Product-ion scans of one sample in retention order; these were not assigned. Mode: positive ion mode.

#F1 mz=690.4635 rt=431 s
89.0654; 8.0
121.0724; 4.9
133.0937; 18.7
144.0864; 5.0
165.1004; 3.7
166.1011; 3.4
177.1221; 9.9
261.2365; 8.4
305.2656; 5.4
375.2714; 4.2
687.4504; 12.4
687.9516; 8.7
688.4486; 5.7
690.4569; 100.0

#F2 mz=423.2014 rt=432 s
105.0419; 2.6
133.0926; 4.6
153.0022; 3.0
163.0863; 3.4
181.0009; 4.4
274.6982; 2.5
301.1580; 42.2
302.1608; 4.0
324.3414; 2.4
353.2197; 4.5
371.2270; 6.6
420.3026; 47.9
421.3042; 9.2
423.2019; 100.0

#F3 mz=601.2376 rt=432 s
89.0658; 5.0
121.0712; 2.5
133.0937; 7.6
177.1216; 3.7
233.0917; 18.6
261.2359; 2.3
341.3242; 6.7
365.1556; 2.8
381.1161; 23.2
382.1183; 5.9
479.1934; 8.6
480.2010; 2.6
599.3895; 6.2
601.2371; 100.0

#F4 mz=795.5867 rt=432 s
89.0649; 0.9
133.0935; 2.3
177.1229; 1.2
261.2355; 0.7
792.6398; 0.6
793.5714; 2.1
794.0178; 0.8
795.5881; 100.0

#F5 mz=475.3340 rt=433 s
85.1058; 4.1
89.0662; 14.1
133.0939; 13.8
144.0864; 3.2
177.1225; 3.6
251.0959; 5.9
277.1114; 6.1
450.3076; 5.6
472.3258; 46.8
472.8249; 36.2
473.3317; 14.1
473.3706; 59.3
473.8330; 4.5
475.3336; 100.0

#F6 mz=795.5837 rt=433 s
89.0643; 1.0
133.0936; 1.6
177.1210; 0.7
792.6278; 0.6
793.5201; 0.9
793.5698; 1.4
794.0206; 0.7
795.5842; 100.0

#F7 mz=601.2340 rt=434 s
89.0651; 4.2
121.0706; 1.8
133.0926; 6.4
177.1215; 2.9
233.0902; 15.3
234.0929; 2.4
341.3229; 4.5
365.1546; 2.4
381.1136; 18.7
382.1163; 4.3
479.1910; 14.0
480.1975; 3.9
599.3888; 4.6
601.2349; 100.0

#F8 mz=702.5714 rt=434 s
85.1061; 9.7
89.0647; 38.4
113.1393; 6.6
117.0969; 7.8
133.0929; 100.0
134.0966; 7.3
177.1215; 57.5
221.1495; 14.6
265.1762; 7.8
365.1534; 7.6
503.3327; 8.6
685.5409; 26.6
686.5474; 10.2
702.5708; 43.4

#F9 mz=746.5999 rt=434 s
85.1065; 9.8
89.0649; 42.3
117.0969; 7.3
127.1550; 7.2
131.0771; 8.2
133.0928; 100.0
134.0963; 8.1
177.1219; 56.4
221.1495; 13.7
315.3050; 10.4
547.3599; 8.3
729.5721; 19.6
730.5774; 11.9
746.6003; 55.9

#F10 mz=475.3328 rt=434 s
89.0657; 12.7
102.0734; 3.0
133.0933; 14.1
154.0937; 5.3
177.1207; 6.2
233.0822; 2.9
251.0920; 7.0
333.2080; 2.8
450.3016; 3.0
472.3242; 49.7
472.8249; 28.7
473.3686; 73.6
473.8255; 4.2
475.3311; 100.0

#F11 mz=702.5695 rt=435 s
85.1058; 11.3
89.0644; 46.8
113.1391; 7.4
127.1541; 7.7
133.0924; 100.0
134.0951; 8.3
177.1209; 56.9
221.1493; 11.2
271.2748; 6.6
315.3053; 7.5
503.3294; 10.0
685.5427; 28.9
686.5469; 9.3
702.5703; 47.3

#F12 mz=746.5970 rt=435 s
85.1067; 10.5
89.0645; 44.1
113.1381; 8.7
117.0965; 9.4
127.1550; 8.4
133.0925; 100.0
177.1208; 55.1
221.1488; 16.1
265.1787; 6.8
271.2758; 9.3
315.3045; 7.7
729.5721; 25.5
730.5705; 11.3
746.5983; 69.1

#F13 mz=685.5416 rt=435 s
71.0899; 6.5
85.1065; 9.9
89.0641; 62.0
113.1385; 7.6
127.1553; 7.3
133.0925; 100.0
134.0965; 6.6
175.1046; 7.0
177.1206; 42.3
221.1484; 15.0
261.2359; 11.4
305.2631; 7.7
683.4590; 65.0
683.9422; 17.6

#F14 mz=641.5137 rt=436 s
71.0908; 6.0
85.1064; 16.0
87.0496; 9.6
89.0646; 58.8
117.0987; 6.7
121.0713; 9.2
133.0921; 100.0
134.0964; 6.4
144.0838; 8.1
177.1207; 47.3
221.1485; 13.0
261.2329; 8.9
639.4340; 72.9
639.9125; 13.8

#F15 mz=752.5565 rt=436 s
749.4855; 1.9
749.5380; 1.8
752.5563; 100.0

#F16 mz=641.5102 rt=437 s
71.0895; 7.6
85.1057; 15.3
87.0476; 6.2
89.0642; 63.6
99.1219; 6.2
117.0959; 6.4
133.0918; 100.0
134.0963; 6.5
144.0833; 7.1
177.1199; 43.2
221.1486; 8.9
261.2309; 7.2
639.4326; 49.3
639.9124; 9.8

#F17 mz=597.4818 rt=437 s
71.0897; 7.4
85.1054; 14.4
89.0638; 57.1
133.0918; 100.0
149.0663; 10.8
163.0812; 9.5
177.1198; 40.3
221.1476; 9.0
233.0874; 9.2
261.2305; 6.4
341.3184; 8.6
381.1078; 11.8
595.4019; 59.3
595.8773; 5.9

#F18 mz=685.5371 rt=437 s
71.0896; 5.6
85.1055; 12.0
87.0476; 7.1
89.0641; 53.0
111.1221; 7.1
117.0956; 8.9
127.1535; 6.6
133.0915; 100.0
134.0961; 6.3
177.1194; 45.5
221.1469; 9.6
315.3027; 6.6
683.4472; 31.4
683.9354; 8.6

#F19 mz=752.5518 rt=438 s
751.5490; 100.0
752.5529; 37.4

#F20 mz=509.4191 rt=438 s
71.0892; 19.5
85.1045; 23.6
87.0469; 6.6
89.0632; 89.5
102.0704; 6.3
133.0897; 96.5
134.0930; 7.2
177.1175; 36.6
289.1682; 6.6
327.2092; 8.9
333.1961; 13.9
340.2292; 8.0
377.2256; 10.5
507.3426; 100.0

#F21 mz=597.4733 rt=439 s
71.0882; 8.9
85.1037; 14.7
89.0630; 56.3
111.1199; 4.7
117.0940; 7.1
133.0898; 100.0
134.0950; 5.3
149.0652; 4.3
177.1170; 39.1
178.1207; 5.7
221.1421; 8.5
341.3153; 5.4
415.2693; 6.7
595.3944; 22.2

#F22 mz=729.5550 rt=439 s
71.0883; 7.0
85.1042; 11.8
89.0626; 46.7
117.0942; 7.7
127.1516; 6.1
131.0729; 5.9
133.0898; 100.0
134.0926; 5.8
177.1171; 51.0
183.2161; 8.5
221.1429; 12.8
695.4218; 5.0
726.4473; 8.3
727.4720; 13.2

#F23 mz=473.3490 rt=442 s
85.1023; 0.6
89.0622; 3.2
117.0956; 1.0
133.0890; 3.6
177.1133; 1.1
207.0594; 0.6
233.0741; 0.7
251.0848; 1.8
277.1004; 0.7
296.2006; 0.7
333.1942; 0.9
450.2915; 0.8
471.3405; 0.7
473.3533; 100.0

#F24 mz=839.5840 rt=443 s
89.0615; 0.9
133.0893; 1.9
177.1144; 0.7
835.6312; 0.6
836.6352; 0.6
837.5667; 0.8
839.5840; 100.0

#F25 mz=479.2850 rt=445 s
89.0622; 7.6
133.0886; 8.3
137.0025; 48.2
147.0232; 4.6
177.1150; 4.5
191.0138; 17.8
193.0658; 4.9
200.9981; 10.9
219.0090; 100.0
220.0133; 9.2
237.0195; 9.4
275.0720; 6.7
293.0835; 9.5
349.1461; 7.9

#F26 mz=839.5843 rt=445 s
89.0620; 0.8
133.0884; 2.1
177.1157; 0.8
501.2680; 0.7
835.6345; 0.6
836.6334; 0.8
839.5842; 100.0

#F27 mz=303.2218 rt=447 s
71.0155; 29.8
72.0195; 1.7
89.0255; 100.0
90.0293; 4.0
99.0102; 7.6
107.0366; 2.3
117.0217; 3.0
135.0318; 1.2
145.0887; 20.3
146.0934; 1.4
155.0742; 2.0
205.0175; 1.4

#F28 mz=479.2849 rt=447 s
89.0612; 21.1
133.0886; 23.9
137.0023; 49.5
177.1154; 10.5
191.0129; 20.5
200.9983; 11.1
219.0090; 100.0
220.0127; 7.8
237.0210; 8.6
275.0744; 8.8
283.1807; 11.9
293.0822; 8.3
349.1469; 7.5
477.3232; 7.9

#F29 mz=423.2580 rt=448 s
106.9917; 1.1
134.9868; 11.4
152.9977; 44.4
154.0010; 1.4
162.9822; 34.2
163.9856; 1.8
171.0088; 1.2
180.9930; 100.0
181.9964; 4.4
182.9981; 1.0
199.0039; 14.9
237.0565; 4.4
255.0672; 1.4
311.1308; 1.6

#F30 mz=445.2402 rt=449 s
177.0322; 3.0
179.0712; 12.7
259.0390; 11.5
277.0494; 2.1
287.1064; 2.8
315.1023; 15.0
316.1058; 1.7
333.1133; 9.4
343.1708; 3.3
371.1660; 3.2
389.1769; 20.8
390.1806; 3.5
443.3422; 100.0
445.2404; 44.2

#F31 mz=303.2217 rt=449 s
71.0142; 16.8
89.0255; 100.0
99.0076; 3.0
117.0202; 4.2
145.0884; 16.2
179.0021; 3.6
183.0813; 3.0
197.1124; 3.3
213.0931; 2.9

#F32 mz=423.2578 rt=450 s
106.9916; 1.1
134.9866; 13.0
152.9976; 47.0
154.0011; 1.7
162.9821; 36.7
163.9856; 1.6
171.0082; 1.2
180.9929; 100.0
181.9964; 4.4
182.9974; 1.2
199.0037; 14.4
237.0563; 4.0
255.0674; 1.4
311.1309; 1.3

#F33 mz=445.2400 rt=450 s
177.0321; 2.2
179.0713; 8.6
259.0388; 7.3
277.0493; 1.4
287.1067; 1.8
315.1023; 9.4
316.1055; 1.5
333.1129; 5.6
343.1706; 2.1
371.1657; 2.3
389.1767; 13.2
390.1793; 2.3
443.3420; 100.0
445.2401; 27.4

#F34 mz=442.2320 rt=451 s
152.9979; 11.4
177.0321; 16.4
179.0717; 67.7
180.9932; 44.3
217.9771; 10.8
230.1585; 9.7
246.0087; 10.3
259.0390; 59.0
287.1069; 17.4
315.1024; 73.4
333.1129; 46.0
343.1721; 15.4
371.1673; 17.2
389.1763; 100.0

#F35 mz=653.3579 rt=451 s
89.0628; 44.5
133.0884; 83.3
177.1158; 36.6
246.0087; 36.3
274.0418; 100.0
302.0728; 92.9
330.1037; 97.4
337.1109; 58.3
358.1368; 87.2
386.1688; 67.4
386.6692; 37.6
414.1989; 42.5
442.2324; 67.1
445.2404; 43.6

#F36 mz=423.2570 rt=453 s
85.1031; 1.0
89.0619; 3.6
133.0880; 2.9
134.9867; 11.3
152.9972; 51.8
154.0008; 2.0
162.9819; 37.4
163.9852; 1.6
171.0082; 1.4
180.9925; 100.0
181.9957; 4.0
182.9978; 1.1
199.0030; 16.8
237.0560; 3.9

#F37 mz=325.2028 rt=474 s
97.1053; 4.1
178.9998; 3.0
184.2087; 15.2
186.2238; 100.0
187.2282; 11.4
215.0245; 3.9
325.2010; 24.4

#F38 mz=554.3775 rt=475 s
89.0622; 1.2
117.0934; 2.4
133.0888; 2.1
175.1324; 2.3
233.1727; 1.3
313.1992; 1.1
327.2039; 1.8
389.2608; 1.1
447.2900; 1.1
505.3429; 1.1
551.3685; 6.7
551.8716; 5.5
552.3712; 3.6
554.3792; 100.0

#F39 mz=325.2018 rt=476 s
85.1048; 4.2
133.1017; 3.8
184.2081; 7.8
186.2243; 100.0
187.2275; 8.6
197.0157; 3.8
215.0222; 5.8
227.1048; 3.4
325.2061; 31.3

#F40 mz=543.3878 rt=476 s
89.0615; 24.3
117.0925; 100.0
133.0872; 23.7
175.1352; 85.1
177.1154; 25.9
233.1750; 28.5
255.1605; 25.7
313.2019; 26.3
337.1093; 69.5
367.1956; 30.1
389.2541; 46.1
429.2942; 24.7
447.2972; 72.4
505.3372; 49.5

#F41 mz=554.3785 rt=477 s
89.0597; 1.9
117.0918; 3.6
133.0884; 3.9
157.1036; 1.3
165.0920; 1.4
233.1767; 1.3
327.2070; 1.4
389.2589; 1.3
447.2975; 1.6
551.3749; 4.4
551.6407; 1.5
551.8729; 5.0
552.3805; 1.9
554.3788; 100.0

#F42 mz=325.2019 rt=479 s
98.9772; 15.2
137.0059; 18.6
151.1143; 15.6
186.2236; 56.5
325.2031; 100.0

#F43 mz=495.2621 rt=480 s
89.0624; 5.3
133.0855; 4.3
261.1127; 5.7
327.0695; 6.7
339.2232; 8.6
357.2412; 5.7
383.1365; 33.0
384.1451; 5.9
395.2520; 7.1
411.3689; 9.3
439.1988; 66.9
440.2022; 18.0
493.3333; 21.9
495.2623; 100.0

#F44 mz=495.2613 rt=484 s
89.0604; 1.9
101.0636; 2.1
103.0385; 1.5
364.1766; 1.5
383.1352; 7.0
384.1451; 3.2
419.2332; 1.4
439.1989; 30.0
440.1996; 7.8
441.2057; 3.2
492.3468; 3.2
493.2400; 2.1
493.3342; 89.2
495.2607; 100.0

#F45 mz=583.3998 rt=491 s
89.0607; 1.1
117.0929; 2.2
175.1363; 2.6
313.1984; 1.5
331.2133; 1.8
337.1090; 1.3
389.2530; 2.0
447.2949; 1.7
505.3397; 1.2
563.3815; 1.5
580.3897; 3.1
580.8918; 2.4
581.3985; 2.3
583.3999; 100.0

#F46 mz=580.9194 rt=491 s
87.0456; 27.0
99.0833; 25.9
115.0807; 27.4
117.0935; 100.0
175.1342; 73.0
263.0006; 22.6
267.1571; 24.3
337.1040; 26.1
389.2557; 62.4
447.2974; 53.5
448.2973; 38.9
505.3400; 57.3
563.3862; 22.8
577.3793; 23.7

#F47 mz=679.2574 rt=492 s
243.1011; 1.7
337.1080; 47.3
338.1110; 8.1
339.1157; 1.6
365.1394; 100.0
366.1427; 21.1
367.1449; 3.5
514.4165; 1.3
677.4892; 4.0

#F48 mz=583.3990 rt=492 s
117.0938; 3.5
175.1372; 2.8
180.9911; 7.9
181.9940; 2.0
219.0045; 2.0
235.0043; 6.1
236.0053; 2.2
244.9826; 3.1
262.9977; 10.5
263.9991; 5.1
447.2958; 1.9
505.3447; 2.3
580.3914; 3.1
583.4007; 100.0

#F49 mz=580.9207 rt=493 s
152.9971; 6.9
162.9811; 7.3
180.9916; 51.6
199.0020; 7.8
216.9914; 7.7
219.0071; 8.4
235.0020; 36.7
237.0556; 8.1
244.9867; 21.0
262.9977; 100.0
264.0008; 10.7
319.0616; 15.9
375.1235; 6.6
449.1965; 7.7

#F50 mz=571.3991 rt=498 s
97.0667; 10.7
115.0772; 100.0
173.1204; 8.7
261.1105; 22.4
311.1859; 15.8
329.1947; 14.5
337.1077; 50.0
365.1404; 20.0
387.2486; 14.1
445.2789; 13.6
503.3224; 10.1
561.3697; 9.6
568.4173; 12.8
569.3940; 15.6

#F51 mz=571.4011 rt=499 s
97.0657; 13.9
115.0763; 100.0
117.0936; 10.3
156.0962; 10.0
175.0254; 12.6
261.1128; 29.4
311.1864; 14.8
337.1100; 44.6
365.1440; 14.6
369.2341; 12.9
383.2077; 26.9
387.2401; 19.4
445.2796; 16.5
569.4083; 48.0

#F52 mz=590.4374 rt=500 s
87.0460; 33.8
115.0743; 35.1
117.0922; 100.0
137.1063; 24.2
143.0364; 31.1
157.1242; 24.0
175.1342; 82.5
176.1388; 20.6
189.0409; 22.6
379.2133; 72.3
397.2248; 82.9
398.2264; 25.8
411.3685; 33.3
533.2543; 37.0

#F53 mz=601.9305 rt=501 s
117.0922; 24.8
175.1346; 13.7
179.0689; 31.2
259.0362; 34.6
315.0998; 100.0
316.1009; 11.2
365.1391; 27.1
443.1811; 9.2
447.2990; 8.9
471.1782; 15.9
499.2485; 20.1
527.2439; 31.6
545.2517; 33.2
546.2574; 10.4

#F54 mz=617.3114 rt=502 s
259.0391; 12.4
269.1372; 19.2
315.0989; 28.7
331.0954; 8.0
333.1100; 6.8
389.1729; 11.6
475.9991; 7.3
477.9917; 11.8
540.0082; 30.2
543.2340; 7.3
558.0211; 9.4
561.2467; 15.5
613.9221; 14.9
617.3106; 100.0

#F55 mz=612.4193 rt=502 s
117.0919; 4.1
175.1322; 2.0
180.9897; 2.5
259.0379; 1.4
269.1386; 1.8
283.2645; 1.6
315.0984; 1.9
389.2564; 2.2
447.2965; 1.5
561.2438; 1.5
563.3811; 1.8
609.3331; 1.6
609.4088; 2.6
612.4189; 100.0

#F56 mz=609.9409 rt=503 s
115.0751; 18.6
117.0929; 100.0
175.1347; 91.5
180.9902; 51.4
233.1767; 33.3
265.1240; 15.9
283.2655; 56.2
313.2041; 24.4
371.2382; 16.7
389.2549; 31.4
409.1331; 21.6
417.2441; 28.4
447.2964; 36.5
563.3759; 20.0

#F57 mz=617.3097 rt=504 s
179.0700; 9.2
259.0371; 14.8
269.1377; 20.3
315.1001; 31.4
389.1721; 16.2
393.9746; 7.5
475.9980; 8.6
477.9917; 11.5
540.0081; 33.7
543.2330; 7.4
558.0197; 12.2
561.2493; 12.8
615.4277; 7.2
617.3103; 100.0

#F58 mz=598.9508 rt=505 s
117.0917; 84.3
175.1352; 53.8
179.0689; 39.3
180.9917; 86.6
233.1761; 29.9
259.0362; 48.1
262.9949; 27.5
315.1003; 100.0
389.2515; 28.1
447.2976; 40.7
499.2453; 35.6
505.3366; 30.5
527.2417; 40.1
545.2522; 40.0

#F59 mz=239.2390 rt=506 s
95.0850; 5.3
105.0344; 100.0
106.0381; 11.5
163.0750; 10.6

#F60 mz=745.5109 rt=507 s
133.0867; 0.6
184.0743; 2.2
309.2822; 4.6
310.2827; 3.8
311.2885; 1.7
337.1067; 0.6
743.4036; 0.9
743.4924; 0.6
745.5132; 100.0

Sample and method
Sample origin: Homo sapiens
Instrument: maXis
Preparation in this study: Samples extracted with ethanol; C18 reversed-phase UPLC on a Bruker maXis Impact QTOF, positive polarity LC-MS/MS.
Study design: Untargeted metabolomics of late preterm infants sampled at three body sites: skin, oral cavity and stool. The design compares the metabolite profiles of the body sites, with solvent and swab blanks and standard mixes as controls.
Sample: method: C18 RP-UPLC maXis Impact positive mode; clinical group: healthy late preterm infant; material: feces
Tags: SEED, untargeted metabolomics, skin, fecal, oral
